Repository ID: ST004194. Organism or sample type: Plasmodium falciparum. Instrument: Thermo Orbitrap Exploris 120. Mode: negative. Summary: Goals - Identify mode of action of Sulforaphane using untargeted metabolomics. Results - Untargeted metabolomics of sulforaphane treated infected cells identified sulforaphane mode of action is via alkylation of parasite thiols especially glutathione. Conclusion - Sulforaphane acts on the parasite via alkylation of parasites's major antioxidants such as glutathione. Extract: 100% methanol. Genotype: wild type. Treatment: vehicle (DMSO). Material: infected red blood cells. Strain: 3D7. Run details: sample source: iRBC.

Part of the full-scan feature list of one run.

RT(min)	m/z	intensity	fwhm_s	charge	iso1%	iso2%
5.78	277.145	1.1e5	47	-	-	-
5.78	93.020	6.2e4	9	-	-	-
5.78	903.610	6.1e4	30	-	-	-
5.80	392.761	1.4e5	26	-	-	-
5.80	175.097	1.1e5	17	-	-	-
5.80	263.129	6.6e4	40	-	-	-
5.81	207.139	1.2e5	35	-	-	-
5.83	205.160	3.9e5	57	1	22	-
5.83	293.195	3.1e5	73	1	22	-
5.83	404.761	1.3e5	40	-	-	-
5.83	236.125	8.2e4	43	-	-	-
5.83	705.473	7.5e4	26	-	-	-
5.83	329.288	6.3e4	48	-	-	-
5.84	135.971	3.2e5	22	-	-	-
5.84	207.012	1.3e5	18	-	-	-
5.84	692.461	7.5e4	33	-	-	-
5.86	221.155	7.0e5	65	-	-	-
5.86	221.082	4.4e5	57	-	-	-
5.86	144.965	2.3e5	94	-	-	-
5.86	342.134	1.5e5	42	-	-	-
5.86	496.326	8.3e4	34	-	-	-
5.86	390.273	7.7e4	25	-	-	-
5.87	400.253	3.7e5	51	-	-	-
5.87	435.227	9.9e4	43	-	-	-
5.87	177.092	6.6e4	27	-	-	-
5.89	307.211	1.3e5	66	-	-	-
5.89	292.192	1.2e5	42	-	-	-
5.89	299.259	9.0e4	67	-	-	-
5.89	250.145	8.2e4	33	-	-	-
5.89	368.227	7.5e4	20	-	-	-
5.89	294.135	7.4e4	10	-	-	-
5.89	379.753	7.2e4	21	-	-	-
5.89	661.395	7.0e4	30	-	-	-
5.90	75.010	2.2e5	15	-	-	-
5.90	220.147	1.4e5	63	-	-	-
5.90	462.246	1.4e5	39	-	-	-
5.90	75.011	1.3e5	10	-	-	-
5.90	93.020	8.7e4	15	-	-	-
5.90	417.769	6.1e4	5	-	-	-
5.92	235.121	5.4e5	53	-	-	-
5.92	309.170	1.7e5	47	-	-	-
5.93	393.769	2.6e5	36	-	-	-
5.93	783.502	1.2e5	40	-	-	-
5.93	222.085	6.9e4	45	-	-	-
5.93	77.014	6.9e4	42	-	-	-
5.95	319.231	3.3e5	72	-	-	-
5.95	389.270	2.3e5	63	-	-	-
5.95	691.457	1.9e5	39	-	-	-
5.95	571.367	1.4e5	31	1	32	-
5.95	230.155	1.2e5	18	-	-	-
5.95	279.191	1.1e5	22	-	-	-
5.95	339.185	8.2e4	39	-	-	-
5.95	209.155	7.4e4	57	-	-	-
5.96	367.224	3.3e5	53	-	-	-
5.96	418.187	9.0e4	22	-	-	-
5.96	112.052	7.5e4	38	-	-	-
5.98	180.034	1.3e5	11	-	-	-
5.98	76.970	1.0e5	176	-	-	-
5.98	857.519	7.4e4	32	-	-	-
5.98	701.533	6.3e4	36	-	-	-
5.99	189.132	1.2e5	44	-	-	-
6.01	421.227	1.6e5	32	-	-	-
6.01	103.999	9.6e4	85	-	-	-
6.01	912.569	7.5e4	31	-	-	-
6.01	277.194	6.7e4	8	-	-	-
6.01	863.621	6.6e4	11	-	-	-
6.01	593.355	6.1e4	47	-	-	-
6.02	205.867	1.7e5	17	-	-	-
6.02	382.206	1.2e5	51	-	-	-
6.02	261.113	1.0e5	36	-	-	-
6.02	275.093	9.8e4	21	-	-	-
6.02	585.383	8.6e4	36	-	-	-
6.02	185.155	7.4e4	79	-	-	-
6.02	896.602	7.1e4	7	-	-	-
6.04	758.499	2.3e5	43	-	-	-
6.04	775.532	1.2e5	16	-	-	-
6.04	107.934	9.9e4	25	-	-	-
6.04	293.206	9.8e4	31	-	-	-
6.04	625.418	9.4e4	21	-	-	-
6.04	293.165	8.5e4	19	-	-	-
6.04	805.579	7.0e4	10	-	-	-
6.04	143.035	6.3e4	22	-	-	-
6.06	688.492	1.9e5	16	1	42	-
6.06	111.000	1.8e5	144	-	-	-
6.06	189.113	1.2e5	14	-	-	-
6.06	116.929	1.0e5	21	-	-	-
6.06	806.498	9.5e4	42	-	-	-
6.06	703.516	8.6e4	6	-	-	-
6.06	401.256	6.4e4	17	-	-	-
6.07	495.323	2.1e5	41	-	-	-
6.07	97.299	1.6e5	11	-	-	-
6.07	267.109	1.6e5	25	-	-	-
6.07	211.098	1.5e5	28	-	-	-
6.07	779.580	1.1e5	16	-	-	-
6.07	328.185	9.8e4	19	-	-	-
6.07	405.263	8.5e4	39	-	-	-
6.09	861.550	7.0e5	71	1	46	-
6.09	868.572	1.7e5	17	-	-	-
6.09	391.297	1.6e5	27	-	-	-
6.09	872.603	1.5e5	16	-	-	-
6.09	353.200	1.3e5	58	-	-	-
6.09	132.992	1.3e5	21	-	-	-
6.09	199.007	1.0e5	8	-	-	-
6.09	957.694	7.0e4	5	-	-	-
6.10	381.203	5.4e5	59	-	-	-
6.10	265.148	3.4e5	66	-	-	-
6.10	792.557	2.7e5	16	1	42	-
6.10	885.550	2.6e5	68	1	71	-
6.10	766.580	1.5e5	5	-	-	-
6.10	90.060	1.3e5	57	-	-	-
6.10	802.560	1.2e5	18	-	-	-
6.10	809.575	1.2e5	15	-	-	-
6.10	311.169	1.2e5	28	-	-	-
6.10	91.287	1.1e5	16	-	-	-
6.10	728.525	1.1e5	16	-	-	-
6.10	97.411	1.1e5	9	-	-	-
6.10	833.639	9.7e4	12	-	-	-
6.10	88.285	7.9e4	16	-	-	-
6.10	832.608	7.9e4	18	-	-	-
6.10	644.503	7.4e4	10	-	-	-
6.10	984.723	6.6e4	5	-	-	-
6.12	735.530	5.8e5	10	1	45	-
6.12	239.140	5.6e5	54	-	-	-
6.12	808.514	5.5e5	58	1	53	-
6.12	784.514	5.5e5	51	1	53	-
6.12	749.546	4.0e5	11	-	-	-
6.12	327.181	3.5e5	26	-	-	-
6.12	699.497	3.2e5	21	1	53	-
6.12	761.545	2.9e5	12	-	-	-
6.12	87.617	2.9e5	32	-	-	-
6.12	778.578	2.6e5	16	-	-	-
6.12	774.528	2.5e5	29	-	-	-
6.12	842.555	2.4e5	16	-	-	-
6.12	203.869	2.1e5	18	-	-	-
6.12	748.528	2.0e5	12	-	-	-
6.12	97.299	2.0e5	4	-	-	-
6.12	722.513	1.8e5	16	-	-	-
6.12	94.290	1.7e5	16	-	-	-
6.12	747.566	1.4e5	14	-	-	-
6.12	859.535	1.3e5	63	-	-	-
6.12	883.535	1.3e5	14	-	-	-
6.12	87.393	1.2e5	34	-	-	-
6.12	690.508	1.2e5	20	-	-	-
6.12	262.145	1.2e5	7	-	-	-
6.12	97.187	1.2e5	10	-	-	-
6.12	84.952	1.1e5	11	-	-	-
6.12	87.729	1.0e5	30	-	-	-
6.12	775.550	1.0e5	16	-	-	-
6.12	849.551	9.9e4	51	-	-	-
6.12	82.729	9.2e4	5	-	-	-
6.12	659.514	8.6e4	6	-	-	-
6.12	94.185	8.6e4	10	-	-	-
6.12	138.020	8.5e4	36	-	-	-
6.12	95.953	7.4e4	20	-	-	-
6.13	750.545	6.5e5	19	1	45	15
6.13	838.561	5.1e5	47	1	55	-
6.13	861.671	4.6e5	13	1	54	-
6.13	845.640	4.5e5	11	1	46	-
6.13	765.528	3.9e5	16	-	-	-
6.13	819.559	3.8e5	16	-	-	-
6.13	844.572	3.8e5	16	1	44	-
6.13	616.471	3.7e5	14	1	41	-
6.13	726.581	3.2e5	13	-	-	-
6.13	84.841	3.1e5	12	-	-	-
6.13	860.611	2.8e5	8	1	54	-
6.13	97.076	2.3e5	14	-	-	-
6.13	782.498	2.2e5	51	-	-	-
6.13	729.563	2.0e5	7	-	-	-
6.13	328.155	1.8e5	42	-	-	-
6.13	801.577	1.8e5	11	-	-	-
6.13	887.687	1.7e5	14	1	63	-
6.13	647.466	1.5e5	14	-	-	-
6.13	904.721	1.4e5	6	-	-	-
6.13	833.519	1.2e5	58	-	-	-
6.13	829.608	1.2e5	16	-	-	-
6.13	789.574	1.2e5	11	-	-	-
6.13	860.658	1.1e5	13	-	-	-
6.15	871.655	6.3e5	15	1	55	-
6.15	192.584	5.9e5	3	-	-	-
6.15	137.024	5.4e5	5	-	-	-
6.15	717.485	5.3e5	8	1	34	-
6.15	771.568	4.3e5	7	1	72	-
6.15	269.103	3.9e5	11	-	-	-
6.15	901.702	3.6e5	14	1	57	-
6.15	819.624	3.3e5	13	1	62	-
6.15	497.167	2.6e5	6	-	-	-
6.15	129.092	2.2e5	15	-	-	-
6.15	728.597	2.2e5	14	-	-	-
6.15	325.156	1.9e5	26	-	-	-
6.15	806.556	1.8e5	20	-	-	-
6.15	82.728	1.7e5	5	-	-	-
6.15	804.576	1.6e5	16	-	-	-
6.15	241.156	1.6e5	9	-	-	-
6.15	889.702	1.6e5	9	-	-	-
6.15	213.113	1.5e5	5	-	-	-
6.15	310.203	1.3e5	5	-	-	-
6.15	439.329	1.2e5	8	-	-	-
6.16	82.616	4.6e5	7	-	-	-
6.16	237.113	3.4e5	8	-	-	-
6.16	81.170	2.6e5	9	-	-	-
6.16	588.307	2.4e5	8	-	-	-
6.18	241.072	5.7e5	5	-	-	-
6.18	619.233	5.5e5	4	-	-	-
6.18	386.183	4.4e5	7	1	21	-
6.18	268.167	4.2e5	4	-	-	-
6.18	341.281	3.6e5	4	-	-	-
6.18	193.072	2.7e5	4	-	-	-
6.18	272.187	2.2e5	5	-	-	-
6.18	127.076	1.2e5	11	-	-	-
6.19	965.666	7.0e5	5	1	52	-
6.19	171.103	6.8e5	5	-	-	-
6.19	228.161	6.7e5	5	-	-	-
6.19	526.316	6.0e5	5	-	-	-
6.19	540.331	5.7e5	5	-	-	-
6.19	152.072	5.7e5	5	-	-	-
6.19	582.342	5.5e5	5	-	-	-
6.19	503.352	5.5e5	4	-	-	-
6.19	480.310	5.3e5	5	-	-	-
6.19	254.104	5.0e5	4	-	-	-
6.19	226.158	4.8e5	4	-	-	-
6.19	157.087	4.4e5	5	-	-	-
6.19	175.098	4.3e5	4	-	-	-
6.19	243.124	4.2e5	5	-	-	-
6.19	213.077	4.2e5	4	-	-	-
6.19	157.051	4.2e5	6	-	-	-
6.19	215.092	4.0e5	5	-	-	-
6.19	183.103	3.8e5	5	-	-	-
6.19	720.503	3.7e5	4	-	-	-
6.19	467.324	3.5e5	4	-	-	-
6.19	285.207	3.5e5	3	-	-	-
6.19	663.427	3.2e5	6	-	-	-
6.19	129.056	3.1e5	6	-	-	-
6.19	157.123	3.0e5	95	-	-	-
6.19	568.362	2.9e5	6	-	-	-
6.19	233.139	2.5e5	5	-	-	-
6.19	241.108	2.4e5	6	-	-	-
6.19	870.587	2.4e5	22	-	-	-
6.19	210.077	2.3e5	5	-	-	-
6.19	229.108	1.8e5	5	-	-	-
6.19	590.331	1.7e5	5	-	-	-
6.19	98.025	1.6e5	9	-	-	-
6.21	520.268	6.1e5	4	-	-	-
6.21	187.109	5.5e5	21	-	-	-
6.21	544.269	5.2e5	4	-	-	-
6.21	525.235	4.9e5	3	-	-	-
6.21	454.231	4.6e5	3	-	-	-
6.21	201.077	4.4e5	5	-	-	-
6.21	205.108	4.1e5	9	-	-	-
6.21	409.236	4.1e5	4	-	-	-
6.21	203.093	3.6e5	5	-	-	-
6.21	233.103	2.9e5	4	-	-	-
6.21	596.403	2.9e5	3	-	-	-
6.21	134.090	2.7e5	3	-	-	-
6.21	247.119	2.5e5	4	-	-	-
6.21	173.045	2.4e5	6	-	-	-
6.21	199.061	2.4e5	4	-	-	-
6.21	170.082	2.3e5	4	-	-	-
6.21	189.077	2.1e5	5	-	-	-
6.21	210.114	1.9e5	19	-	-	-
6.21	96.009	1.7e5	12	-	-	-
6.21	437.268	1.7e5	5	-	-	-
6.21	257.103	1.6e5	5	-	-	-
6.22	190.054	7.0e5	4	-	-	-
6.22	380.257	6.7e5	4	-	-	-
6.22	208.061	5.8e5	4	-	-	-
6.22	634.382	5.2e5	3	-	-	-
6.22	440.251	4.5e5	4	-	-	-
6.22	231.087	4.0e5	5	-	-	-
6.22	482.254	3.7e5	3	-	-	-
6.22	186.114	3.6e5	4	-	-	-
6.22	660.279	3.6e5	3	-	-	-
6.22	688.331	3.4e5	6	-	-	-
6.22	357.062	3.4e5	4	-	-	-
6.22	87.045	3.0e5	8	-	-	-
6.22	231.135	2.3e5	3	-	-	-
6.22	448.230	1.7e5	17	-	-	-
6.22	378.242	1.6e5	4	-	-	-
6.24	254.698	3.1e5	4	-	-	-
6.24	501.666	2.7e5	4	-	-	-
6.24	198.041	1.7e5	5	-	-	-
6.24	470.756	1.5e5	3	-	-	-
6.24	1030.352	1.1e5	4	-	-	-
6.25	955.689	6.0e5	83	1	61	23
6.25	983.720	2.2e5	39	1	48	-
6.25	177.023	1.2e5	16	-	-	-
6.25	342.134	7.9e4	14	-	-	-
6.25	726.581	7.8e4	16	-	-	-
6.27	969.705	4.1e5	65	1	69	-
6.27	850.610	1.2e5	48	-	-	-
6.27	819.559	9.0e4	58	-	-	-
6.27	84.173	6.2e4	72	-	-	-
6.28	536.236	9.9e4	14	-	-	-
6.28	599.305	8.5e4	13	-	-	-
6.28	371.066	7.3e4	16	-	-	-
6.28	844.572	7.1e4	37	-	-	-
6.30	865.572	6.3e4	38	-	-	-
6.31	823.590	1.4e5	41	-	-	-
6.31	715.511	1.3e5	55	-	-	-
6.31	813.549	9.1e4	26	-	-	-
6.31	691.458	7.4e4	66	-	-	-
6.31	796.562	6.4e4	31	-	-	-
6.31	220.147	6.2e4	90	-	-	-
6.33	744.555	2.3e5	19	1	65	21
6.33	732.521	1.1e5	35	-	-	-
6.33	400.253	9.8e4	47	-	-	-
6.33	834.587	8.5e4	37	-	-	-
6.33	328.155	7.2e4	47	-	-	-
6.33	751.548	6.8e4	35	-	-	-
6.33	861.671	6.3e4	33	-	-	-
6.34	194.869	1.1e5	73	-	-	-
6.34	812.497	6.9e4	5	-	-	-
6.34	885.550	6.5e4	44	-	-	-
6.36	586.328	4.4e5	12	1	33	-
6.36	133.992	1.8e5	10	-	-	-
6.36	768.555	7.4e4	33	-	-	-
6.38	716.474	1.0e5	15	-	-	-
6.38	901.702	7.5e4	32	-	-	-
6.39	469.278	1.1e5	11	-	-	-
6.39	639.445	9.6e4	17	-	-	-
6.39	765.527	8.1e4	59	-	-	-
6.39	93.020	6.9e4	10	-	-	-
6.41	795.559	1.9e5	58	-	-	-
6.41	838.561	9.5e4	61	-	-	-
6.41	451.349	6.8e4	15	-	-	-
6.41	736.493	6.3e4	53	-	-	-
6.42	718.530	1.0e5	65	-	-	-
6.42	773.485	6.8e4	72	-	-	-
6.45	168.067	3.1e5	9	-	-	-
6.45	196.867	1.1e5	56	-	-	-
6.45	288.156	8.8e4	19	-	-	-
6.45	719.483	7.2e4	22	-	-	-
6.47	712.493	7.4e4	40	-	-	-
6.47	93.020	7.0e4	5	-	-	-
6.48	398.183	7.0e4	14	-	-	-
6.50	116.928	1.3e5	56	-	-	-
6.51	267.146	6.2e5	17	1	13	-
6.51	529.242	1.3e5	16	1	28	-
6.51	255.089	7.9e4	17	-	-	-
6.51	295.182	6.5e4	74	-	-	-
6.53	747.519	8.2e4	60	-	-	-
6.53	760.462	8.2e4	14	-	-	-
6.54	93.020	1.0e5	5	-	-	-
6.56	670.459	1.2e5	29	1	42	-
6.57	203.834	9.0e4	98	-	-	-
6.59	732.530	6.2e4	15	-	-	-
6.60	868.571	6.6e4	51	-	-	-
6.62	669.456	2.8e5	34	-	-	-
6.62	761.358	8.3e4	15	-	-	-
6.62	283.256	6.6e4	13	-	-	-
6.63	265.148	1.2e5	57	-	-	-
6.63	438.236	1.1e5	18	-	-	-
6.63	740.524	1.0e5	29	-	-	-
6.63	469.340	6.4e4	45	-	-	-
6.63	93.020	6.2e4	9	-	-	-
6.65	589.328	1.8e5	75	-	-	-
6.65	616.372	1.1e5	49	-	-	-
6.65	319.232	1.0e5	55	-	-	-
6.65	767.543	1.0e5	56	-	-	-
6.65	895.624	7.5e4	24	-	-	-
6.65	389.204	7.0e4	14	-	-	-
6.66	218.123	8.6e4	24	-	-	-
6.66	375.188	7.6e4	36	-	-	-
6.68	186.056	3.0e5	15	-	-	-
6.68	623.268	1.5e5	14	-	-	-
6.68	401.183	1.1e5	20	-	-	-
6.69	142.066	7.3e4	12	-	-	-
6.71	165.041	2.2e5	14	-	-	-
6.72	744.554	1.8e5	7	-	-	-
6.72	164.035	1.5e5	70	-	-	-
6.72	494.226	8.9e4	16	-	-	-
6.74	405.178	6.3e4	14	-	-	-
6.75	795.433	9.3e4	28	-	-	-
6.77	569.265	4.0e5	55	-	-	-
6.77	144.067	6.3e4	92	-	-	-
6.79	549.305	8.2e4	47	-	-	-
6.80	178.051	2.8e5	14	-	-	-
6.80	105.936	2.5e5	101	-	-	-
6.83	746.516	1.2e5	64	-	-	-
6.85	424.220	6.7e4	13	-	-	-
6.86	260.104	7.6e4	17	-	-	-
6.88	218.103	2.0e5	16	-	-	-
6.88	385.173	1.6e5	30	-	-	-
6.88	285.134	7.3e4	50	-	-	-
6.89	169.098	1.7e5	89	-	-	-
6.89	205.832	8.0e4	43	-	-	-
6.92	93.020	6.4e4	11	-	-	-
6.95	253.086	1.1e5	49	-	-	-
6.95	214.833	6.9e4	97	-	-	-
6.97	701.392	2.8e5	17	1	40	-
6.97	132.868	7.7e4	53	-	-	-
6.98	522.268	1.0e5	10	-	-	-
6.98	927.560	7.1e4	16	-	-	-
7.00	249.055	2.0e5	16	-	-	-
7.00	732.529	6.9e4	22	-	-	-
7.01	165.041	2.6e5	111	-	-	-
7.01	618.391	7.8e4	46	-	-	-
7.03	87.009	5.3e5	19	-	-	-
7.03	591.343	4.6e5	84	-	-	-
7.03	653.342	3.1e5	16	-	-	-
7.03	817.512	9.9e4	43	-	-	-
